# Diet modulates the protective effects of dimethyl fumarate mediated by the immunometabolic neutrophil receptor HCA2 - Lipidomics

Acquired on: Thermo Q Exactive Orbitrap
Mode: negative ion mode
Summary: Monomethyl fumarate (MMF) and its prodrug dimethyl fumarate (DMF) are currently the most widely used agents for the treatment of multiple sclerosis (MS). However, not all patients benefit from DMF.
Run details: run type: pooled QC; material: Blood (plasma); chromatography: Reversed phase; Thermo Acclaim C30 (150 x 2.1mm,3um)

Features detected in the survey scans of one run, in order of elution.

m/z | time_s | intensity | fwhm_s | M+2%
452.924 | 391 | 7.5e4 | 213 | -
846.403 | 391 | 5.3e4 | 8 | -
710.428 | 391 | 4.4e4 | 8 | -
925.525 | 391 | 3.9e4 | 15 | -
778.415 | 391 | 3.8e4 | 8 | -
857.519 | 392 | 4.1e4 | 15 | -
872.547 | 394 | 4.6e4 | 15 | -
688.539 | 397 | 5.4e4 | 10 | -
805.490 | 397 | 5.3e4 | 11 | 19
793.505 | 398 | 4.5e4 | 15 | -
638.442 | 398 | 4.1e4 | 12 | -
734.545 | 398 | 3.1e4 | 11 | -
578.420 | 398 | 3.0e4 | 11 | -
761.547 | 399 | 1.1e5 | 11 | 11
701.526 | 399 | 4.3e4 | 11 | -
466.939 | 399 | 3.3e4 | 72 | -
1470.812 | 401 | 4.9e4 | 8 | 40
618.479 | 402 | 3.3e5 | 9 | 7
1305.755 | 403 | 7.9e4 | 11 | 38
1259.749 | 403 | 3.1e4 | 14 | 35
922.563 | 406 | 6.1e4 | 11 | 21
529.427 | 406 | 2.9e4 | 17 | -
830.500 | 409 | 1.5e5 | 11 | 28
852.481 | 409 | 3.7e4 | 11 | -
730.511 | 410 | 3.3e4 | 8 | -
621.438 | 412 | 1.5e5 | 10 | -
769.504 | 412 | 5.1e4 | 11 | -
520.911 | 413 | 1.9e5 | 158 | -
616.462 | 413 | 7.4e4 | 10 | -
611.409 | 413 | 4.5e4 | 11 | -
790.566 | 413 | 3.2e4 | 10 | -
1331.421 | 414 | 6.5e4 | 11 | -
1185.419 | 414 | 4.9e4 | 8 | -
732.527 | 414 | 4.7e4 | 10 | -
1073.489 | 414 | 3.7e4 | 13 | -
1277.451 | 414 | 3.5e4 | 15 | -
1465.971 | 414 | 3.4e4 | 8 | -
522.393 | 414 | 3.0e4 | 10 | -
855.509 | 416 | 3.6e5 | 13 | -
991.485 | 416 | 2.5e5 | 11 | 17
1195.447 | 416 | 1.4e5 | 10 | 23
1127.460 | 416 | 1.4e5 | 11 | 22
604.462 | 416 | 7.9e4 | 11 | -
816.541 | 416 | 7.8e4 | 13 | -
686.522 | 416 | 6.8e4 | 10 | -
913.469 | 416 | 6.2e4 | 15 | 39
1049.444 | 416 | 5.1e4 | 8 | 54
1094.478 | 416 | 5.0e4 | 13 | -
772.515 | 416 | 4.9e4 | 21 | -
1209.463 | 416 | 4.7e4 | 10 | -
1467.395 | 416 | 4.5e4 | 4 | -
1141.475 | 416 | 4.3e4 | 7 | -
937.514 | 416 | 3.7e4 | 13 | -
843.519 | 416 | 3.6e4 | 10 | -
718.856 | 416 | 3.3e4 | 4 | -
709.507 | 416 | 3.3e4 | 8 | -
923.498 | 417 | 2.8e5 | 11 | -
1059.473 | 417 | 1.9e5 | 11 | 19
1263.434 | 417 | 8.8e4 | 11 | -
890.519 | 417 | 7.6e4 | 11 | -
1026.491 | 417 | 6.8e4 | 10 | -
958.505 | 417 | 6.7e4 | 15 | -
762.508 | 417 | 6.2e4 | 13 | -
845.482 | 417 | 5.4e4 | 13 | -
782.833 | 417 | 4.9e4 | 44 | -
1117.433 | 417 | 4.7e4 | 7 | -
981.457 | 417 | 4.6e4 | 11 | -
1230.451 | 417 | 4.0e4 | 8 | -
384.935 | 417 | 3.8e4 | 71 | -
1005.501 | 417 | 3.8e4 | 8 | -
1321.394 | 417 | 3.7e4 | 8 | -
1253.405 | 417 | 3.4e4 | 10 | -
777.495 | 417 | 3.3e4 | 11 | -
1516.837 | 419 | 1.5e5 | 9 | 41
1472.824 | 419 | 5.9e4 | 25 | -
1289.759 | 419 | 5.5e4 | 12 | -
1172.477 | 419 | 5.3e4 | 11 | -
1162.465 | 419 | 4.3e4 | 8 | -
968.514 | 420 | 1.6e5 | 9 | -
900.527 | 420 | 1.5e5 | 9 | -
1036.501 | 420 | 1.2e5 | 9 | -
806.498 | 420 | 4.7e4 | 9 | -
915.600 | 421 | 1.6e5 | 12 | 28
858.474 | 421 | 1.2e5 | 14 | -
969.610 | 421 | 9.5e4 | 9 | 30
1062.436 | 421 | 8.5e4 | 16 | -
1642.729 | 421 | 8.2e4 | 10 | -
1189.756 | 421 | 6.5e4 | 9 | -
1130.424 | 421 | 6.5e4 | 19 | -
1104.488 | 421 | 6.4e4 | 9 | -
652.457 | 421 | 6.0e4 | 12 | -
1254.767 | 421 | 5.7e4 | 7 | -
995.452 | 421 | 5.1e4 | 16 | -
1227.746 | 421 | 5.0e4 | 8 | -
961.524 | 421 | 4.3e4 | 11 | -
817.541 | 421 | 3.8e4 | 23 | -
792.540 | 421 | 3.4e4 | 19 | -
1574.740 | 423 | 1.9e5 | 10 | 48
1191.770 | 423 | 1.1e5 | 9 | -
1102.524 | 423 | 1.0e5 | 11 | -
925.506 | 423 | 5.9e4 | 10 | -
592.435 | 423 | 5.0e4 | 8 | -
316.948 | 423 | 4.5e4 | 67 | -
1520.769 | 423 | 3.9e4 | 9 | -
1193.779 | 423 | 3.4e4 | 10 | -
857.519 | 425 | 3.3e5 | 10 | 13
966.548 | 425 | 2.2e5 | 13 | -
1034.536 | 425 | 1.4e5 | 11 | -
926.462 | 425 | 1.1e5 | 14 | -
789.528 | 425 | 7.1e4 | 23 | -
1256.469 | 425 | 4.5e4 | 23 | -
1238.499 | 425 | 4.3e4 | 11 | -
912.355 | 425 | 3.1e4 | 8 | -
749.546 | 427 | 1.8e5 | 11 | -
618.477 | 427 | 1.8e5 | 11 | -
790.486 | 427 | 1.7e5 | 14 | -
1052.508 | 427 | 1.2e5 | 16 | 16
994.447 | 427 | 1.0e5 | 16 | -
1120.495 | 427 | 8.1e4 | 16 | 30
689.524 | 427 | 7.4e4 | 11 | -
1170.514 | 427 | 6.1e4 | 14 | -
838.540 | 427 | 5.8e4 | 10 | -
966.500 | 427 | 4.6e4 | 13 | -
877.859 | 427 | 4.6e4 | 7 | -
1198.411 | 427 | 4.5e4 | 16 | -
736.523 | 427 | 4.5e4 | 21 | -
1324.455 | 427 | 3.5e4 | 21 | -
1034.487 | 427 | 3.2e4 | 13 | -
1017.501 | 428 | 3.8e5 | 11 | 14
916.533 | 428 | 1.8e5 | 16 | -
1153.475 | 428 | 1.8e5 | 13 | -
984.521 | 428 | 1.2e5 | 19 | 25
939.485 | 428 | 9.3e4 | 11 | 49
1007.472 | 428 | 7.8e4 | 13 | -
1188.483 | 428 | 7.4e4 | 20 | -
1099.503 | 428 | 6.2e4 | 8 | -
842.556 | 428 | 5.9e4 | 13 | -
871.497 | 428 | 5.6e4 | 11 | 62
735.522 | 428 | 5.1e4 | 11 | -
1031.516 | 428 | 4.8e4 | 20 | -
1425.425 | 428 | 4.5e4 | 12 | -
1144.447 | 428 | 3.5e4 | 26 | -
1085.488 | 430 | 2.7e5 | 11 | 14
1221.462 | 430 | 1.7e5 | 11 | -
1289.450 | 430 | 8.7e4 | 16 | -
1357.438 | 430 | 7.3e4 | 14 | -
1075.460 | 430 | 6.1e4 | 11 | -
1211.434 | 430 | 6.0e4 | 13 | -
803.509 | 430 | 6.0e4 | 13 | -
1088.450 | 430 | 5.5e4 | 12 | -
1167.490 | 430 | 5.3e4 | 9 | -
759.567 | 430 | 4.4e4 | 9 | -
898.517 | 430 | 3.9e4 | 13 | -
762.540 | 430 | 3.8e4 | 9 | -
1392.442 | 430 | 3.7e4 | 8 | -
1170.457 | 430 | 3.6e4 | 11 | -
1281.414 | 430 | 2.9e4 | 25 | -
1167.701 | 433 | 2.0e5 | 11 | 28
688.493 | 433 | 2.0e5 | 16 | 9
1474.828 | 433 | 1.7e5 | 11 | 44
816.501 | 433 | 1.1e5 | 16 | -
884.489 | 433 | 8.5e4 | 14 | -
844.513 | 433 | 6.7e4 | 12 | -
1543.819 | 433 | 4.5e4 | 12 | -
819.517 | 433 | 3.8e4 | 27 | -
895.541 | 433 | 3.7e4 | 14 | -
794.498 | 435 | 7.5e4 | 10 | -
952.477 | 435 | 7.2e4 | 14 | -
1127.707 | 435 | 7.2e4 | 8 | 34
645.511 | 435 | 6.7e4 | 9 | -
1235.687 | 435 | 5.8e4 | 9 | -
1020.465 | 435 | 5.4e4 | 17 | -
1219.694 | 435 | 4.2e4 | 9 | -
1303.676 | 435 | 3.3e4 | 7 | -
1156.441 | 435 | 3.0e4 | 15 | -
1464.788 | 435 | 3.0e4 | 12 | -
1151.706 | 436 | 1.5e5 | 10 | 28
1138.468 | 436 | 1.0e5 | 12 | -
1206.457 | 436 | 8.7e4 | 16 | -
1081.701 | 436 | 7.3e4 | 8 | 28
992.463 | 436 | 3.1e4 | 9 | -
866.517 | 437 | 2.4e5 | 15 | 16
738.509 | 437 | 2.4e5 | 15 | -
934.505 | 437 | 1.8e5 | 15 | 16
1002.493 | 437 | 1.6e5 | 12 | -
670.527 | 437 | 1.3e5 | 10 | -
1070.480 | 437 | 1.3e5 | 12 | -
716.534 | 437 | 1.0e5 | 8 | -
1396.796 | 437 | 6.9e4 | 15 | -
1287.745 | 437 | 5.8e4 | 10 | 37
1274.445 | 437 | 5.5e4 | 14 | -
706.504 | 437 | 4.9e4 | 8 | -
1342.433 | 437 | 4.5e4 | 14 | -
812.545 | 437 | 3.5e4 | 21 | -
1410.420 | 437 | 3.4e4 | 10 | -
1478.410 | 437 | 3.4e4 | 9 | -
582.881 | 437 | 3.1e4 | 27 | -
736.493 | 437 | 3.0e4 | 7 | -
630.478 | 439 | 4.8e4 | 14 | -
1060.451 | 439 | 4.0e4 | 8 | -
760.493 | 440 | 1.1e5 | 11 | 20
828.481 | 440 | 3.2e4 | 11 | -
810.507 | 442 | 4.5e4 | 11 | -
1282.486 | 443 | 1.3e5 | 15 | 26
1136.481 | 443 | 6.0e4 | 13 | -
1486.445 | 443 | 5.5e4 | 15 | -
832.509 | 443 | 4.8e4 | 29 | -
1095.513 | 443 | 3.9e4 | 10 | -
856.419 | 443 | 3.8e4 | 8 | -
652.456 | 445 | 3.2e5 | 13 | 10
1028.508 | 445 | 3.1e5 | 15 | 19
1146.511 | 445 | 2.6e5 | 13 | 20
1214.499 | 445 | 2.1e5 | 12 | 20
818.556 | 445 | 1.7e5 | 13 | -
815.545 | 445 | 1.5e5 | 15 | -
1232.469 | 445 | 1.4e5 | 15 | 23
1000.507 | 445 | 8.1e4 | 13 | -
1418.460 | 445 | 6.7e4 | 13 | -
1204.469 | 445 | 5.8e4 | 13 | -
481.426 | 445 | 5.5e4 | 13 | -
1296.501 | 445 | 5.2e4 | 8 | -
656.455 | 445 | 5.1e4 | 8 | -
778.514 | 445 | 4.5e4 | 8 | -
1228.513 | 445 | 4.4e4 | 13 | -
1554.434 | 445 | 4.3e4 | 8 | -
1340.440 | 445 | 4.1e4 | 10 | -
891.551 | 445 | 3.9e4 | 8 | -
1408.430 | 445 | 3.5e4 | 13 | -
956.564 | 445 | 3.4e4 | 10 | -
906.548 | 445 | 3.3e4 | 16 | -
951.494 | 445 | 3.2e4 | 9 | -
974.536 | 445 | 3.1e4 | 18 | -
1572.406 | 445 | 3.1e4 | 16 | -
959.537 | 445 | 3.0e4 | 11 | -
579.440 | 445 | 3.0e4 | 47 | -
960.520 | 447 | 3.9e5 | 15 | -
764.525 | 447 | 3.7e5 | 18 | 11
1078.523 | 447 | 3.6e5 | 12 | 28
1096.495 | 447 | 2.3e5 | 18 | 20
592.435 | 447 | 2.2e5 | 13 | -
1164.483 | 447 | 2.0e5 | 15 | 18
1300.455 | 447 | 1.0e5 | 15 | -
1350.473 | 447 | 9.3e4 | 15 | 21
1068.493 | 447 | 8.3e4 | 12 | -
932.520 | 447 | 7.9e4 | 15 | -
864.532 | 447 | 7.4e4 | 12 | -
1436.436 | 447 | 5.7e4 | 15 | -
1218.745 | 447 | 5.5e4 | 7 | -
788.431 | 447 | 5.0e4 | 10 | -
720.444 | 447 | 4.7e4 | 12 | -
1422.809 | 447 | 4.6e4 | 12 | -
1272.453 | 447 | 4.3e4 | 16 | -
1292.429 | 447 | 4.0e4 | 10 | -
1504.418 | 447 | 3.6e4 | 13 | -
1092.538 | 447 | 3.6e4 | 10 | -
888.577 | 447 | 3.6e4 | 12 | -
660.461 | 447 | 3.4e4 | 9 | -
1178.501 | 447 | 3.3e4 | 10 | -
1590.379 | 447 | 3.2e4 | 10 | -
1161.529 | 447 | 3.1e4 | 8 | -
1105.442 | 447 | 3.1e4 | 12 | -
1024.552 | 447 | 3.1e4 | 12 | -
770.499 | 447 | 3.1e4 | 9 | -
1465.968 | 447 | 2.9e4 | 26 | -
771.566 | 448 | 1.4e5 | 12 | -
831.503 | 448 | 7.6e4 | 19 | -
1318.429 | 448 | 7.6e4 | 21 | -
721.550 | 448 | 7.0e4 | 12 | -
1086.475 | 448 | 7.0e4 | 12 | -
1368.445 | 448 | 6.8e4 | 13 | -
1454.405 | 448 | 5.1e4 | 14 | -
1808.059 | 448 | 4.3e4 | 7 | -
870.585 | 448 | 4.0e4 | 20 | -
1690.053 | 448 | 3.9e4 | 9 | -
1758.038 | 448 | 3.8e4 | 9 | -
1605.093 | 448 | 3.7e4 | 7 | -
1290.433 | 448 | 3.7e4 | 13 | -
1110.511 | 448 | 3.4e4 | 13 | -
1360.417 | 448 | 3.2e4 | 13 | -
1877.042 | 448 | 3.1e4 | 9 | -
1310.401 | 448 | 2.9e4 | 12 | -
978.492 | 450 | 3.6e5 | 14 | 15
1046.479 | 450 | 3.2e5 | 12 | 17
1114.466 | 450 | 2.5e5 | 12 | 14
1182.453 | 450 | 1.9e5 | 12 | 22
901.545 | 450 | 1.5e5 | 12 | 21
1250.439 | 450 | 1.3e5 | 12 | -
820.514 | 450 | 1.2e5 | 12 | -
1540.814 | 450 | 9.0e4 | 10 | -
968.463 | 450 | 8.8e4 | 12 | 46
1386.417 | 450 | 7.6e4 | 12 | -
1172.424 | 450 | 6.6e4 | 14 | -
900.474 | 450 | 5.9e4 | 12 | -
1154.459 | 450 | 5.7e4 | 12 | -
1222.448 | 450 | 5.3e4 | 12 | 53
1108.450 | 450 | 4.9e4 | 9 | -
782.492 | 450 | 4.8e4 | 14 | -
1522.392 | 450 | 4.7e4 | 14 | -
1060.496 | 450 | 4.6e4 | 12 | -
1042.524 | 450 | 4.0e4 | 13 | -
1040.462 | 450 | 4.0e4 | 10 | -
1740.063 | 450 | 3.8e4 | 7 | -
1358.421 | 450 | 3.8e4 | 12 | -
992.509 | 450 | 3.8e4 | 10 | -
711.545 | 450 | 3.7e4 | 15 | -
839.558 | 450 | 3.4e4 | 23 | -
1265.460 | 450 | 3.3e4 | 7 | -
661.528 | 450 | 3.3e4 | 9 | -
1428.405 | 450 | 3.2e4 | 22 | -
1036.450 | 452 | 7.2e4 | 20 | 35
1018.484 | 452 | 6.8e4 | 14 | -
1104.437 | 452 | 6.3e4 | 14 | -
1608.802 | 452 | 6.2e4 | 8 | -
1128.483 | 452 | 5.4e4 | 12 | -
1240.413 | 452 | 5.0e4 | 7 | -
696.542 | 452 | 4.2e4 | 7 | -
1196.469 | 452 | 4.0e4 | 10 | -
1106.443 | 452 | 3.2e4 | 9 | -
832.487 | 452 | 3.1e4 | 10 | -
1308.400 | 452 | 3.0e4 | 10 | -
710.477 | 454 | 5.8e4 | 10 | -
1372.795 | 455 | 6.8e4 | 9 | -
459.327 | 455 | 3.0e4 | 49 | -
632.493 | 457 | 1.4e5 | 11 | -
1063.468 | 457 | 8.2e4 | 16 | -
791.516 | 457 | 4.9e4 | 14 | -
985.522 | 457 | 4.2e4 | 13 | -
1120.495 | 457 | 4.1e4 | 11 | -
1271.747 | 459 | 2.7e5 | 11 | 25
765.577 | 459 | 2.7e5 | 11 | -
1208.470 | 459 | 2.1e5 | 19 | 24
1344.444 | 459 | 1.3e5 | 14 | -
1339.735 | 459 | 1.3e5 | 9 | -
907.535 | 459 | 1.3e5 | 11 | -
994.478 | 459 | 9.8e4 | 11 | -
705.555 | 459 | 8.1e4 | 17 | -
1412.434 | 459 | 7.8e4 | 19 | -
700.537 | 459 | 7.6e4 | 8 | -
781.487 | 459 | 7.1e4 | 16 | -
833.564 | 459 | 7.0e4 | 9 | -
927.492 | 459 | 6.3e4 | 13 | -
1052.507 | 459 | 5.5e4 | 13 | -
1086.511 | 459 | 5.4e4 | 11 | -
860.503 | 459 | 5.2e4 | 10 | -
1580.090 | 459 | 5.2e4 | 16 | -
1649.078 | 459 | 5.1e4 | 12 | -
795.518 | 459 | 5.0e4 | 18 | -
844.571 | 459 | 4.9e4 | 23 | -
1225.740 | 459 | 4.7e4 | 11 | -
1480.421 | 459 | 4.7e4 | 14 | -
1226.457 | 459 | 3.9e4 | 26 | -
1203.454 | 459 | 3.9e4 | 11 | -
1404.407 | 459 | 3.5e4 | 19 | -
1140.481 | 460 | 3.3e5 | 16 | 33
836.545 | 460 | 3.0e5 | 12 | -
786.508 | 460 | 2.6e5 | 12 | 27
1276.456 | 460 | 1.7e5 | 15 | 43
847.597 | 460 | 1.3e5 | 12 | -
1692.067 | 460 | 1.1e5 | 12 | 60
1828.038 | 460 | 9.4e4 | 10 | -
924.576 | 460 | 9.2e4 | 12 | -
2014.029 | 460 | 7.0e4 | 12 | -
1760.056 | 460 | 6.9e4 | 14 | 69
1018.524 | 460 | 6.9e4 | 11 | -
814.563 | 460 | 6.7e4 | 14 | -
1556.088 | 460 | 6.4e4 | 12 | 84
1199.444 | 460 | 6.3e4 | 17 | -
1291.470 | 460 | 6.3e4 | 8 | -
1784.053 | 460 | 6.2e4 | 8 | -
1624.077 | 460 | 6.2e4 | 10 | -
792.515 | 460 | 5.8e4 | 10 | -
1896.030 | 460 | 5.6e4 | 11 | -
1223.482 | 460 | 5.1e4 | 10 | -
558.461 | 460 | 5.0e4 | 26 | -
1265.980 | 460 | 5.0e4 | 19 | -
800.622 | 460 | 4.9e4 | 12 | -
950.536 | 460 | 4.9e4 | 16 | -
924.626 | 460 | 4.7e4 | 8 | -
1090.483 | 460 | 4.3e4 | 9 | -
1631.107 | 460 | 4.1e4 | 14 | -
943.478 | 460 | 4.0e4 | 12 | -
1188.483 | 460 | 3.3e4 | 13 | -
581.454 | 460 | 2.9e4 | 15 | -
736.491 | 463 | 3.2e5 | 10 | -
1674.094 | 463 | 2.0e5 | 12 | -
1606.104 | 463 | 2.0e5 | 12 | -
1742.078 | 463 | 1.9e5 | 12 | -
559.473 | 463 | 1.4e5 | 19 | -
1946.046 | 463 | 1.3e5 | 9 | -
867.551 | 463 | 1.2e5 | 14 | -
1878.054 | 463 | 1.2e5 | 17 | -
1068.539 | 463 | 1.0e5 | 12 | -
1139.497 | 463 | 9.6e4 | 12 | -
1462.445 | 463 | 7.4e4 | 16 | -
2083.007 | 463 | 7.2e4 | 12 | -
1248.456 | 463 | 7.2e4 | 15 | -
875.492 | 463 | 6.7e4 | 10 | -
1272.500 | 463 | 6.4e4 | 12 | -
1270.439 | 463 | 6.1e4 | 18 | -
1131.456 | 463 | 5.9e4 | 17 | -
